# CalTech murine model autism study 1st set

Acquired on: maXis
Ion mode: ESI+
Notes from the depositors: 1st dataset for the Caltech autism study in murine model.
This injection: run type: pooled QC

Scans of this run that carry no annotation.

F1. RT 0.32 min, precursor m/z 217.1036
strong (>30%): 217.104
medium (5-30%): 125.986 192.970 132.098 177.037 190.978 182.007 211.002 137.107 85.028

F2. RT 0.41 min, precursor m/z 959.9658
strong (>30%): 959.965
medium (5-30%): 957.986 570.771 203.050 482.010 725.765
weak (<5%): 135.005 826.824 922.016 353.830

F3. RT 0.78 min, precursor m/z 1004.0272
strong (>30%): 944.001
medium (5-30%): 944.993 943.561 590.174 642.673 514.989 416.915 478.942 587.306 726.205

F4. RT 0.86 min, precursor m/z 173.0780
strong (>30%): 173.078
medium (5-30%): 84.962 125.987 162.008 143.997 150.013 138.990 103.139 145.000 155.943

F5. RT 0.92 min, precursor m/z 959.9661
strong (>30%): 959.972 958.001
medium (5-30%): 836.266 797.122 696.544 806.347 479.880 727.656 175.990 538.675

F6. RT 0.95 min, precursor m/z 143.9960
strong (>30%): 84.959
medium (5-30%): 143.994 125.981 120.980 105.030 116.984 107.024 83.020 98.969 116.964

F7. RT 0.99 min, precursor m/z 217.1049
strong (>30%): 217.106
medium (5-30%): 195.024 167.021 162.002 200.981
weak (<5%): 111.051 128.987 177.005 198.013 183.021

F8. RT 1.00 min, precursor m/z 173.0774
strong (>30%): 173.079 84.960
medium (5-30%): 143.997 125.984 132.003 128.020 147.991 149.011 149.939
weak (<5%): 120.989

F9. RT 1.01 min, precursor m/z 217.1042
strong (>30%): 217.105
medium (5-30%): 159.982 125.982 153.824 198.981 131.001 99.948 194.941 184.128 173.981

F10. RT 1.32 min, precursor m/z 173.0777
strong (>30%): 173.077
medium (5-30%): 84.959 162.006 143.997 155.968 132.008 133.978 112.031 131.926 150.013

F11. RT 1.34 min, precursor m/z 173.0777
strong (>30%): 173.077 84.960
medium (5-30%): 143.996 102.973 162.009 125.984 166.983 120.984 144.960 160.940

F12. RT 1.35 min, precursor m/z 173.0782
strong (>30%): 173.077 84.960
medium (5-30%): 162.004 125.985 132.000 86.962 109.100 143.998 154.959 130.963

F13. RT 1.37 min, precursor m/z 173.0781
strong (>30%): 173.077
medium (5-30%): 162.008 125.987 166.988 84.959
weak (<5%): 164.019 154.060 150.019 165.004 143.998

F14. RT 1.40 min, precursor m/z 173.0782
strong (>30%): 173.078 84.960
medium (5-30%): 155.107 125.991 162.012 133.980 130.992 166.986 133.924 125.965

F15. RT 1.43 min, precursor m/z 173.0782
strong (>30%): 173.077 84.959
medium (5-30%): 162.005 144.000 125.984 155.973 133.982 149.939 87.958 152.060

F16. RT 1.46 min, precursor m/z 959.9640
strong (>30%): 959.960 957.998
medium (5-30%): 567.580 636.707 640.773 809.025 826.555 842.569 452.413 475.156

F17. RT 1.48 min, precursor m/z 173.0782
strong (>30%): 173.079
medium (5-30%): 84.961 143.998 162.011 86.957 166.986 131.929 111.079 84.945 95.014

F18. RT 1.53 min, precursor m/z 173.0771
strong (>30%): 173.080
medium (5-30%): 84.960 125.986 149.942 131.933 167.007 149.959 166.983 148.020 151.008

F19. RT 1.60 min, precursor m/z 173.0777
strong (>30%): 173.078
medium (5-30%): 150.012 143.999 167.017 82.044 90.903 122.025 149.941 119.004 125.984

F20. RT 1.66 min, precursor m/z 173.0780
strong (>30%): 173.078
medium (5-30%): 84.957 149.941 136.050 161.032 139.020 132.005 114.927 144.000 111.983

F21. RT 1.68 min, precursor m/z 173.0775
strong (>30%): 173.078
medium (5-30%): 150.014 84.960 171.007 114.103 125.986 149.942 130.059
weak (<5%): 167.011 121.009

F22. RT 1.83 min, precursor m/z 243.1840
strong (>30%): 243.183
medium (5-30%): 193.139 202.102 123.115 184.170 203.092 102.089 82.062 180.984 209.994

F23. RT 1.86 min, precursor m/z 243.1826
strong (>30%): 243.184
medium (5-30%): 123.112 193.115 102.089 79.023 177.980 173.123 203.049 85.065 195.030

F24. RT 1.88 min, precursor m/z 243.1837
strong (>30%): 243.183
medium (5-30%): 102.092 123.115 128.106 193.141
weak (<5%): 232.942 159.971 195.153 210.016 124.115

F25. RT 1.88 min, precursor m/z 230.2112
strong (>30%): 230.213
medium (5-30%): 187.123 212.007 151.071 85.064 186.930 130.998 167.100 207.013 195.989

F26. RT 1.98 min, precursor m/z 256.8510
strong (>30%): 256.852
medium (5-30%): 193.136 188.053 238.165 124.098 226.062 140.004 148.903 180.989 213.003

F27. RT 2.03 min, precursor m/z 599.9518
strong (>30%): 599.948 445.255 217.078 461.746 189.095
medium (5-30%): 101.068 129.101 429.180 412.191 563.935

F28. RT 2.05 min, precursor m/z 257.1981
strong (>30%): 257.198
medium (5-30%): 123.116 162.921 130.122 102.090 215.907 233.970 223.123 207.021 130.099

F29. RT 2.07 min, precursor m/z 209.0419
strong (>30%): 209.039
medium (5-30%): 162.009 131.000 206.995 161.967 122.103 184.974 125.982 181.097 132.071

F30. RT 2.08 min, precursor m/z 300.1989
strong (>30%): 300.199 193.139
medium (5-30%): 216.123 102.091 202.107 123.116
weak (<5%): 145.051 234.175 115.037 159.064
